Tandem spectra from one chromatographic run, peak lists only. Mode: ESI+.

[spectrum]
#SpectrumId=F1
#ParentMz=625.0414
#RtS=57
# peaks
393.9719  2
413.9784  1
415.9737  1
455.9891  2
475.9950  2
477.9903  4
540.0069  10
541.0093  1
558.0172  4
622.0292  100
623.0320  19

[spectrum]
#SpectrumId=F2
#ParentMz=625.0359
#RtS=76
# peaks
393.9728  2
413.9802  1
415.9737  1
455.9893  2
475.9954  2
477.9919  3
540.0077  10
541.0092  1
558.0178  4
622.0294  100
623.0325  18

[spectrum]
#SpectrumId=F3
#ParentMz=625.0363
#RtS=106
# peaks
393.9722  2
413.9774  1
415.9739  2
455.9891  2
475.9944  2
477.9901  4
540.0065  10
541.0101  1
558.0175  4
622.0287  100
623.0322  17

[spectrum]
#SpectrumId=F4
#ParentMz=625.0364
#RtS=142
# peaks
393.9729  2
413.9783  1
415.9749  1
455.9880  2
475.9947  2
477.9900  4
540.0061  10
541.0089  1
558.0160  3
622.0292  100
623.0315  18

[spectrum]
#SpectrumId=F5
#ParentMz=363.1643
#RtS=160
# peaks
149.0224  14
305.1570  24
359.2469  5
363.1631  100

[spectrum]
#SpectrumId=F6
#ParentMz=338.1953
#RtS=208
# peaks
205.0406  58
218.1002  100
251.0772  75
277.0935  81
293.1387  60
313.2076  66
315.1538  63
331.2093  94

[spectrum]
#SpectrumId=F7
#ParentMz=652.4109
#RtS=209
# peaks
89.0563  38
131.0724  7
133.0839  100
134.0868  9
175.0952  5
177.1151  30
221.1404  6
622.0222  6
635.3936  16
636.3898  7
652.4026  17

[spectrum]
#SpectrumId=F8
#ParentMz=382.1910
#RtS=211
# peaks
87.0435  16
89.0571  29
305.1640  19
313.2046  21
331.2142  36
347.1702  27
349.1868  20
379.6819  32
382.1894  100

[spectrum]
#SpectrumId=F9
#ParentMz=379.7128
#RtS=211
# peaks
89.0580  33
99.0428  31
133.0831  36
161.0652  40
204.0842  33
251.0838  41
261.1325  27
277.0990  28
303.1424  34
305.1594  29
331.1727  27
331.2165  100
357.1551  49
375.1978  41

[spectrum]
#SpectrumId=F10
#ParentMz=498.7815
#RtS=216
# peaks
89.0555  68
111.0419  47
133.0842  100
155.0706  61
173.0793  31
177.1093  44
205.0937  33
217.1008  35
251.0838  33
277.0989  40
287.1425  32
305.1574  36
349.1850  65
393.2095  79
437.2406  42
476.2405  55
476.7485  41
477.2414  35

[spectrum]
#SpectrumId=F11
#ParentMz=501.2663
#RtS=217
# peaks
87.0409  12
89.0570  20
95.0457  5
111.0426  5
125.0611  6
133.0840  20
155.0716  8
177.1109  6
261.1346  7
305.1588  6
349.1889  8
393.2105  13
437.2399  5
476.7343  5
498.2513  39
498.7574  28
499.2525  11
501.2621  100

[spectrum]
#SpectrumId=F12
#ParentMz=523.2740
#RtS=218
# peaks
89.0603  3
133.0845  8
155.0699  4
217.1045  4
243.1250  4
261.1319  4
277.0980  4
305.1592  5
349.1829  4
393.2134  5
437.2359  5
498.2466  5
498.7545  4
520.2668  49
520.7632  28
521.2671  17
521.7685  5
523.2735  100

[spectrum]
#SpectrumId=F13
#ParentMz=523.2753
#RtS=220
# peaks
87.0393  5
89.0574  17
95.0489  6
111.0433  6
133.0854  33
155.0700  7
177.1118  8
199.0972  13
205.1308  6
243.1233  6
287.1520  6
393.2152  7
437.2330  9
477.2323  5
520.2628  64
520.7675  32
521.2672  20
523.2746  100

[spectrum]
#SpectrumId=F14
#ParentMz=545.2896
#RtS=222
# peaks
89.0575  14
111.0422  6
133.0850  26
155.0724  6
177.1096  6
199.0953  4
233.0791  6
243.1264  7
261.1317  7
337.1076  29
349.1827  9
393.2106  9
437.2344  8
542.2786  45
542.7776  19
543.2830  10
543.7723  5
545.2859  100

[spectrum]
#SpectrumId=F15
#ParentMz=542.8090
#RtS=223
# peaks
87.0407  11
89.0561  31
105.0319  12
133.0848  46
137.0576  12
177.1117  16
215.0233  17
225.0667  10
230.0710  100
243.1245  11
285.0652  28
305.1577  14
337.1063  15
349.1856  14
355.1036  10
393.2137  12
437.2409  14
481.2634  12

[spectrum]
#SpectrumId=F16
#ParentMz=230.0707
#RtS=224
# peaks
56.9629  4
77.0363  4
95.0474  6
105.0319  100
106.0349  9
116.9982  3
131.0484  5
149.0588  89
150.0616  7
160.9916  7
175.0410  5
179.0009  13
197.0119  21
198.0142  4
213.0599  3
214.0655  5
215.0244  44
216.0227  4

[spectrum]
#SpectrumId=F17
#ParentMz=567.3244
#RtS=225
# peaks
87.0406  20
89.0563  34
95.0474  10
133.0850  67
137.0562  11
155.0711  26
177.1105  19
199.0949  19
217.1032  12
261.1315  12
331.1737  11
349.1876  11
393.2165  28
437.2366  25
564.2921  100
564.7927  61
565.3023  27
565.7990  12

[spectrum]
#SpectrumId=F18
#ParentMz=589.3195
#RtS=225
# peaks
89.0576  5
133.0854  9
155.0704  2
177.1118  3
217.1060  2
243.1245  2
261.1312  2
305.1573  3
349.1828  3
393.2160  4
437.2364  4
481.2630  3
564.2891  3
586.3034  38
586.8069  21
587.3054  11
587.8089  3
589.3129  100

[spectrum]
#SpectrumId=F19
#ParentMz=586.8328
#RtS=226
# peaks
87.0405  15
89.0569  40
133.0847  100
155.0700  17
177.1117  39
217.1032  26
239.1505  16
243.1217  18
261.1331  37
287.1508  14
305.1570  31
331.1784  14
349.1848  33
393.2096  37
437.2370  46
481.2599  19
521.2570  14
564.2946  24

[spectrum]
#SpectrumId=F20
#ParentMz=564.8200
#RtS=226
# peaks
89.0578  58
95.0478  10
111.0406  13
113.0571  11
133.0846  100
137.0569  17
155.0709  33
175.0961  10
177.1115  34
199.0974  16
217.1063  9
243.1256  12
283.1781  8
287.1524  17
349.1843  19
393.2047  13
437.2343  15
542.2797  10

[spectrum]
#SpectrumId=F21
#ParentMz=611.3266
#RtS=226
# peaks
87.0404  3
89.0566  9
133.0855  12
177.1151  9
243.1193  4
261.1326  4
287.1533  3
305.1605  3
331.1836  3
349.1894  3
393.2118  6
437.2333  4
481.2630  5
586.3022  6
608.3158  39
608.8209  16
609.3192  9
611.3251  100

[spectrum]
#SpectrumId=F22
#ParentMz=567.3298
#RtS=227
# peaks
87.0434  11
89.0573  76
131.0658  17
133.0855  100
155.0700  16
177.1123  36
195.1219  14
199.0969  18
217.1058  12
239.1544  11
283.1740  12
287.1510  18
305.1569  12
327.2057  11
393.2078  13
564.2926  51
564.7898  33
565.3062  18

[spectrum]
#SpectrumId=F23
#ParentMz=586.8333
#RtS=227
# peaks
87.0425  26
89.0581  74
133.0846  100
155.0702  21
177.1124  47
199.0979  15
217.1067  19
243.1203  14
261.1292  20
283.1774  15
287.1485  15
305.1564  18
349.1855  46
393.2104  50
437.2380  39
481.2625  33
558.0173  25
564.2842  16

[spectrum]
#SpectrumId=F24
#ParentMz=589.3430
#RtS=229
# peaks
87.0425  9
89.0576  54
111.0417  14
133.0846  100
137.0580  12
155.0692  14
177.1120  26
195.1228  16
199.0965  15
243.1177  9
261.1337  11
283.1760  9
287.1529  9
393.2057  8
558.0181  10
586.3059  44
586.8013  24
587.3091  12

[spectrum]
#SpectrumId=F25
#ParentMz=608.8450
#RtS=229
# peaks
89.0576  58
90.0612  9
133.0842  100
155.0695  14
177.1102  26
217.1046  16
261.1315  28
283.1812  10
287.1507  13
305.1591  18
331.1785  10
349.1837  36
393.2145  30
437.2375  41
481.2615  24
525.2864  23
569.3295  9
586.2981  9

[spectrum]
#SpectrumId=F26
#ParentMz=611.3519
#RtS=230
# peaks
87.0416  14
89.0566  53
111.0422  16
133.0856  100
137.0610  12
155.0695  18
177.1117  16
199.0974  18
239.1501  10
261.1341  11
305.1584  16
349.1812  11
393.2086  14
437.2369  15
481.2592  16
608.3165  90
608.8210  45
609.3212  30

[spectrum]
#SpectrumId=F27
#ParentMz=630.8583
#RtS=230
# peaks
87.0408  15
89.0572  44
133.0853  100
155.0712  14
177.1111  27
199.0967  12
217.1038  12
221.1380  11
239.1478  11
261.1309  23
287.1499  14
305.1579  30
331.1796  15
349.1893  28
393.2096  33
419.2265  10
437.2372  50
481.2654  38

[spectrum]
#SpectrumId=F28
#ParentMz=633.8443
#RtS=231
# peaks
89.0578  9
133.0836  17
177.1111  6
217.1020  4
261.1337  5
305.1592  8
331.1782  4
349.1879  5
393.2134  9
437.2364  7
481.2600  7
525.2875  5
630.3295  29
630.8301  36
631.3327  17
631.8358  6
632.3282  4
633.8409  100

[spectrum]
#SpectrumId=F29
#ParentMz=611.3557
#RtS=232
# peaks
87.0419  10
89.0570  32
111.0422  11
133.0853  100
137.0585  8
153.0558  8
155.0694  12
177.1095  28
243.1282  10
287.1475  12
305.1440  7
327.2014  9
332.1805  8
385.0531  8
437.2357  14
608.3185  31
608.8223  36
609.3185  15

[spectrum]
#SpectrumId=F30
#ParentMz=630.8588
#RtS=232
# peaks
87.0406  10
89.0571  65
111.0429  11
133.0847  100
137.0582  10
155.0688  15
175.0971  11
177.1117  42
195.1243  11
199.0952  13
217.1045  13
243.1214  10
305.1575  11
349.1855  17
393.2158  15
437.2351  12
481.2616  18
525.2848  13

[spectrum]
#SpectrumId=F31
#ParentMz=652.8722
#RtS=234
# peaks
87.0417  16
89.0565  56
111.0415  19
131.0688  13
133.0848  100
177.1112  38
195.1248  12
199.0953  10
217.1024  12
243.1194  13
261.1313  17
287.1463  12
305.1580  23
349.1848  37
393.2080  14
437.2379  28
481.2610  30
525.2856  15

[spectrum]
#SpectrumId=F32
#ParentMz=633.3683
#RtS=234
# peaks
89.0580  44
90.0608  16
111.0432  11
133.0851  100
137.0597  13
155.0672  13
175.0933  21
177.1111  42
195.1206  12
199.0969  12
239.1523  9
243.1213  13
287.1503  12
375.2032  10
393.2126  12
437.2344  18
630.3314  42
630.8347  32

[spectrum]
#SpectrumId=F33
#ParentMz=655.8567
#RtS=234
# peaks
89.0575  39
131.0690  7
133.0850  51
137.0589  7
155.0695  6
177.1120  17
239.1487  6
305.1586  8
331.1768  6
349.1819  8
393.2084  8
437.2383  12
481.2634  8
652.3429  47
652.8446  33
653.3434  11
653.8498  6
655.8525  100

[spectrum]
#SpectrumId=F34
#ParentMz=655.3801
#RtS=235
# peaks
87.0407  15
89.0575  57
111.0419  9
133.0844  100
134.0878  11
137.0576  16
155.0724  11
175.0951  12
177.1129  35
349.1891  12
375.2044  10
393.2140  11
437.2368  15
481.2628  10
525.2906  8
652.3431  45
652.8447  28
653.3430  17

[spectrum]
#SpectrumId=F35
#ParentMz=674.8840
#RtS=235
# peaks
87.0422  11
89.0577  45
133.0843  100
137.0589  11
155.0707  9
177.1097  23
199.0983  10
217.1064  9
239.1487  14
261.1331  21
287.1496  15
305.1581  15
349.1861  22
393.2129  26
437.2363  33
481.2606  26
525.2867  24
569.3085  9

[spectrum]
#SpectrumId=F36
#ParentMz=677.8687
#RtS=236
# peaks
89.0565  9
133.0854  24
177.1122  9
243.1234  4
305.1573  8
349.1861  7
393.2131  5
437.2387  9
481.2636  10
525.2896  6
569.3157  4
652.8401  3
674.3543  32
674.8563  32
675.3578  11
675.8597  6
676.3558  4
677.8652  100

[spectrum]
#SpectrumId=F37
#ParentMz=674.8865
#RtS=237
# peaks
87.0414  28
89.0568  52
133.0850  100
155.0703  17
177.1138  25
221.1408  13
239.1491  12
243.1230  8
261.1329  7
283.1739  11
305.1579  11
331.1806  8
349.1880  15
371.2245  9
393.2112  8
437.2367  11
481.2642  20
525.2897  13

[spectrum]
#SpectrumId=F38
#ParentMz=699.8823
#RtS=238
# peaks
89.0568  12
133.0850  25
155.0695  3
177.1117  8
287.1575  3
305.1600  5
349.1840  3
393.2117  8
437.2373  6
481.2631  9
482.2683  3
525.2909  9
644.0130  4
696.3690  25
696.8703  22
697.3715  14
697.8755  4
699.8785  100

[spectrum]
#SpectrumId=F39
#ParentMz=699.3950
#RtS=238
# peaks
87.0424  14
89.0566  55
99.0418  14
133.0845  94
177.1109  38
287.1474  16
305.1552  17
331.1759  17
349.1808  13
393.2105  24
437.2402  21
481.2616  18
525.2880  14
569.3174  15
696.3674  100
696.8693  63
697.3689  31
697.8738  13

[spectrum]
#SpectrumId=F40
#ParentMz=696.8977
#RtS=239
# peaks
87.0408  13
89.0569  58
131.0705  12
133.0844  100
155.0686  13
177.1132  40
199.0995  13
243.1187  15
283.1762  15
287.1507  12
305.1563  10
331.1790  11
349.1853  17
393.2092  15
437.2365  21
481.2657  35
525.2825  11
569.3129  10

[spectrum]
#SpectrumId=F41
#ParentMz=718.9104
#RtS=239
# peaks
89.0573  48
133.0844  100
155.0711  12
175.0955  12
177.1128  29
261.1322  16
283.1771  10
287.1498  12
305.1570  17
331.1776  11
349.1846  23
375.2049  11
393.2108  22
437.2412  22
463.2563  9
481.2579  27
525.2899  16
569.3160  15

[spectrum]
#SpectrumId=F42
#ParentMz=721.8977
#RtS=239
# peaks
89.0568  9
133.0853  27
177.1126  11
261.1303  6
305.1583  5
349.1850  9
393.2104  10
437.2372  11
481.2644  12
482.2710  5
525.2899  11
526.2963  4
569.3170  6
718.3810  26
718.8821  37
719.3807  20
719.8854  8
721.8928  100

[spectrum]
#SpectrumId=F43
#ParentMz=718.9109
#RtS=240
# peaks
87.0421  26
89.0576  65
133.0833  100
155.0697  11
177.1134  46
217.1057  11
261.1326  11
287.1472  11
305.1584  15
331.1827  9
349.1888  15
393.2107  15
437.2393  21
481.2601  33
525.2849  24
526.2912  9
569.3168  17
613.3369  13

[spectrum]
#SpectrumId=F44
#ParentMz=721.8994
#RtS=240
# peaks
87.0414  7
89.0579  17
95.0469  5
113.0586  7
133.0860  45
177.1113  17
199.0996  5
261.1330  5
437.2349  9
481.2641  8
525.2924  8
569.3102  6
613.3337  5
718.3767  21
718.8800  14
719.3941  9
719.8797  6
721.8913  100

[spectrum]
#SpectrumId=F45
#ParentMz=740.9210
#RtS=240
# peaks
89.0570  59
117.0886  11
131.0651  14
133.0846  100
137.0595  17
177.1103  56
239.1492  15
243.1149  13
261.1347  12
305.1580  26
349.1831  17
375.1998  11
393.2111  24
415.2548  11
437.2359  35
481.2620  25
525.2838  15
569.3140  12

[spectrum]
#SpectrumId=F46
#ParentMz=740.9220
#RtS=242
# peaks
87.0412  27
89.0581  45
95.0465  10
131.0695  19
133.0838  100
177.1121  53
217.1102  12
243.1244  11
261.1303  12
305.1599  16
331.1758  14
349.1853  22
393.2104  14
437.2358  21
481.2550  18
525.2954  17
569.3139  17
613.3346  18

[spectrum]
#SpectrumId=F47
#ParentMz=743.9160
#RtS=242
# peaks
87.0418  6
89.0565  24
133.0825  24
177.1105  10
199.0987  6
305.1532  6
349.1874  6
375.1983  8
393.2170  6
437.2416  14
481.2607  9
525.2867  8
569.3187  7
740.3976  27
740.8940  28
741.3893  18
743.9050  100

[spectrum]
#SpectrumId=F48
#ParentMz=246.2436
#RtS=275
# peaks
88.0719  8
102.0880  4
106.0848  10
228.2342  18
229.2433  5
246.2449  100

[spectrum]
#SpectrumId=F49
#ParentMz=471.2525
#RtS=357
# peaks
109.1006  7
120.9644  39
135.1158  5
164.0063  25
219.2113  6
228.9810  7
237.2249  5
311.2600  100
312.2669  17
333.2424  9
429.1875  5
431.2192  36
447.1838  22
448.1837  6

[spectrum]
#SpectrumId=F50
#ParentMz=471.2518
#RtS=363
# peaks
172.9518  7
190.9634  6
195.0034  14
228.9802  8
308.9467  10
311.1884  5
311.2607  38
312.2614  5
329.2044  6
351.2515  5
391.1601  6
413.2066  8
429.1723  9
431.2186  81
432.2212  8
447.1831  100
448.1871  23
465.1955  9

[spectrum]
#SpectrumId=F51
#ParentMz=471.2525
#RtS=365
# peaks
120.9640  7
154.9383  5
172.9485  5
195.0036  17
228.9749  6
246.9942  5
308.9455  7
311.1938  3
311.2584  42
329.2004  4
351.2531  5
413.2146  10
429.1768  8
431.2187  100
432.2216  11
447.1820  62
448.1866  11
465.1955  8

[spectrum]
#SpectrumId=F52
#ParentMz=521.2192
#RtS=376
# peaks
172.9589  6
190.9659  5
210.9692  6
228.9801  18
246.9895  9
329.2004  8
429.1691  14
447.1839  100
448.1847  17
449.1874  7
465.1935  16
521.2263  8

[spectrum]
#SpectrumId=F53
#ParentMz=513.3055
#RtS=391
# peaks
313.2738  5
513.3073  100

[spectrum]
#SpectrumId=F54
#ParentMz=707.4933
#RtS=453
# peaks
89.0607  3
247.1990  8
707.4889  100

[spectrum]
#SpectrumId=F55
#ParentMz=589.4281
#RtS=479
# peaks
558.0177  6
559.0217  4
589.4285  100

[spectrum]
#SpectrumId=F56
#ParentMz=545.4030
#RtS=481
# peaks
371.2210  7
545.4042  100

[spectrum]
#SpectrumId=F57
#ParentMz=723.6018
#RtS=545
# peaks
723.4865  2
723.5991  100

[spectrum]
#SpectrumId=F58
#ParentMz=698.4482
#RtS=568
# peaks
87.0409  8
355.2978  4
384.3292  25
401.3562  9
666.6060  4
675.4440  5
675.9361  6
698.4521  100

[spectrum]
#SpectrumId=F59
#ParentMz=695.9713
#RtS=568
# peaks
87.0404  100
384.3287  52
475.2861  78
675.4465  55
675.9482  52
676.4698  58

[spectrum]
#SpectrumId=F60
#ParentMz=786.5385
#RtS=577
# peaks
117.0901  6
157.1014  8
184.0726  21
215.1457  6
233.1790  9
389.2530  13
445.2773  8
447.2923  9
563.3800  7
621.4073  6
786.5416  100

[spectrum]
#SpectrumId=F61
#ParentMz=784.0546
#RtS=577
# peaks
117.0913  45
175.1319  41
184.0738  100
233.1754  40
389.2523  49
447.2944  64
503.3173  38
563.3783  52

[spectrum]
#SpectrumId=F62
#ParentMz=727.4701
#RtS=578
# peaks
417.2473  9
533.3319  7
591.3709  4
649.4104  4
704.4706  6
704.9781  5
727.4719  100

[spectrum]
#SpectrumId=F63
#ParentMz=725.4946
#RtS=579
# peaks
87.0439  92
115.0727  61
475.2907  79
533.3332  65
704.4688  54
723.6047  100

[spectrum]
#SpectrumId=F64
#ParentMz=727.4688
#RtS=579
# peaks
87.0399  5
533.3328  7
591.3726  6
704.9717  5
727.4689  100

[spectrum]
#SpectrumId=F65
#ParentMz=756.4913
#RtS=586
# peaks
87.0402  4
99.0788  5
200.1202  4
417.2511  5
533.3156  5
591.3716  5
649.4113  5
756.4923  100

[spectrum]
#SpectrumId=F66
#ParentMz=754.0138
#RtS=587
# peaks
87.0430  100
200.1194  66
417.2467  75
475.2876  51
533.3291  65
591.3750  55

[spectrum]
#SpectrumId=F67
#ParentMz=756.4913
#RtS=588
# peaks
87.0410  7
203.1272  5
417.2444  6
475.2870  12
533.3309  6
591.3832  5
649.4130  7
733.9858  5
756.4921  100

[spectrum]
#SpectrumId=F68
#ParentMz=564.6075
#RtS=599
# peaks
281.2992  5
282.2796  39
283.2857  5
299.3076  11
309.3300  5
310.3122  32
311.3164  10
312.3151  4
327.3389  16
328.3420  6
561.3221  4
562.3352  4
564.6097  100

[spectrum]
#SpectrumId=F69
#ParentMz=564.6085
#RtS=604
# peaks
281.3026  4
282.2817  35
283.2837  5
299.3106  7
309.3296  5
310.3098  34
311.3179  9
327.3366  7
561.3211  8
562.3145  4
564.6087  100

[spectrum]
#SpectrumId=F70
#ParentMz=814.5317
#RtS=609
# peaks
87.0404  4
117.0914  7
200.1247  5
417.2465  9
475.2914  11
533.3264  5
591.3682  8
649.4234  6
707.4617  8
765.4889  6
814.5362  100

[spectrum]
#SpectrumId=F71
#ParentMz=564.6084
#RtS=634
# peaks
281.2955  2
282.2808  13
283.2816  3
284.2960  2
299.3108  5
310.2783  3
310.3116  16
311.2952  2
312.3265  5
327.3348  4
561.3157  3
561.4104  2
562.3283  2
564.6099  100

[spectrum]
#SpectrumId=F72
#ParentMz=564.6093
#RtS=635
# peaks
281.2947  5
282.2824  23
283.2831  4
299.3036  5
309.3190  3
310.3088  15
311.3144  2
312.3269  7
327.3322  5
561.3196  4
562.3367  3
564.6083  100

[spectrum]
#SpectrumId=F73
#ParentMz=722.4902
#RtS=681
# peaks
439.2009  12
495.2658  62
496.2709  17
551.3292  94
552.3346  23
553.3368  9
607.3914  100
608.3936  32
609.3958  7
663.4548  72
664.4565  22
665.4590  10
685.4357  55
686.4313  14

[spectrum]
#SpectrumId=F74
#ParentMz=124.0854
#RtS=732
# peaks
83.0575  22
107.0599  11
109.0735  5
122.0850  5
124.0862  100

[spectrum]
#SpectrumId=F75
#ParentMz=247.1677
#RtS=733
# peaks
83.0565  3
107.0568  7
124.0865  100
125.0889  11
147.0869  3
148.0855  15
152.1230  3
163.0971  5
165.1131  8
245.1599  3

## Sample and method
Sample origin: Leptospira
Instrument: maXis
Medium: minimal medium
Method: C18 LC-MS/MS positive mode, maXis
Strain: V10
Title: Leptospira-media-test
Tags: Leptospira media
